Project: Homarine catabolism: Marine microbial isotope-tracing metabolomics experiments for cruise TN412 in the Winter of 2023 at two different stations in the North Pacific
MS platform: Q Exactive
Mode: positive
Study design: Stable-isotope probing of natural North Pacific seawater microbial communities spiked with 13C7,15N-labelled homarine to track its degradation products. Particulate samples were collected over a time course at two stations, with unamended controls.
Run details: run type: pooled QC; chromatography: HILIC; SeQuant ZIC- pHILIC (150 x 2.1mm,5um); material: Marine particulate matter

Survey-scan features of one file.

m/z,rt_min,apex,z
190.144,10.23,3.2e4,-
223.097,10.24,4.3e4,-
220.013,10.26,5.4e4,-
277.971,10.26,5.3e4,-
256.082,10.26,5.0e4,-
292.888,10.26,4.3e4,-
159.936,10.26,4.1e4,-
217.894,10.26,3.8e4,-
99.092,10.27,3.3e5,-
80.948,10.27,3.2e5,-
207.124,10.27,3.1e5,-
195.088,10.27,3.0e5,-
232.120,10.27,3.0e5,-
188.093,10.27,3.0e5,-
129.066,10.27,2.8e5,-
87.056,10.27,2.8e5,-
96.056,10.27,2.7e5,-
123.056,10.27,2.7e5,-
100.040,10.27,2.7e5,-
182.093,10.27,2.6e5,-
233.114,10.27,2.1e5,-
250.129,10.27,2.0e5,-
81.045,10.27,1.9e5,-
157.097,10.27,1.9e5,-
236.114,10.27,1.8e5,-
111.067,10.27,1.8e5,-
103.051,10.27,1.3e5,-
244.119,10.27,1.3e5,-
206.140,10.27,1.2e5,-
217.108,10.27,1.2e5,-
125.108,10.27,1.1e5,-
72.045,10.27,9.2e4,-
270.148,10.27,8.5e4,-
168.069,10.27,7.9e4,-
93.045,10.27,7.5e4,-
260.114,10.27,6.8e4,-
279.159,10.27,6.2e4,-
218.114,10.27,5.3e4,-
191.111,10.27,4.8e4,-
261.039,10.29,8.6e4,-
226.108,10.29,6.9e4,-
157.939,10.29,6.5e4,-
228.232,10.29,4.2e4,-
215.897,10.29,3.2e4,-
311.817,10.30,6.0e4,-
183.161,10.30,3.5e4,-
112.421,10.30,3.4e4,-
83.537,10.30,3.1e4,-
200.962,10.32,7.1e4,-
125.020,10.32,4.1e4,-
112.062,10.32,3.3e4,-
318.985,10.33,3.3e4,-
233.125,10.35,1.3e5,-
198.965,10.35,7.5e4,-
177.132,10.35,5.2e4,-
153.139,10.35,3.6e4,-
193.134,10.35,3.2e4,-
141.001,10.37,2.3e5,1
170.048,10.38,2.0e5,-
95.050,10.38,7.6e4,-
144.066,10.38,5.3e4,-
213.094,10.38,5.1e4,-
163.093,10.40,1.4e5,-
161.092,10.40,9.7e4,-
168.109,10.40,8.2e4,-
296.882,10.40,4.3e4,-
163.110,10.40,4.1e4,-
136.047,10.41,2.0e5,-
151.083,10.41,5.7e4,-
128.057,10.41,5.1e4,-
145.001,10.41,3.8e4,-
198.185,10.41,3.7e4,-
152.082,10.41,3.7e4,-
124.038,10.41,3.4e4,-
166.103,10.41,3.2e4,-
180.044,10.41,3.2e4,-
167.106,10.43,1.0e5,-
63.027,10.44,1.1e5,-
167.047,10.44,3.3e4,-
168.103,10.46,4.7e4,-
137.054,10.46,4.1e4,-
94.546,10.49,8.7e4,-
144.102,10.49,8.5e4,-
112.051,10.49,4.8e4,-
116.107,10.49,4.5e4,-
87.045,10.49,4.2e4,-
215.088,10.49,3.4e4,-
178.123,10.51,9.6e4,-
294.885,10.51,7.3e4,-
137.082,10.51,5.3e4,-
186.028,10.51,3.7e4,-
191.074,10.52,1.2e5,-
148.097,10.52,9.7e4,-
60.058,10.54,4.8e4,-
250.907,10.54,3.2e4,-
182.094,10.55,2.1e5,-
130.063,10.55,1.2e5,-
174.113,10.55,8.0e4,-
112.051,10.55,4.7e4,-
204.054,10.55,4.5e4,-
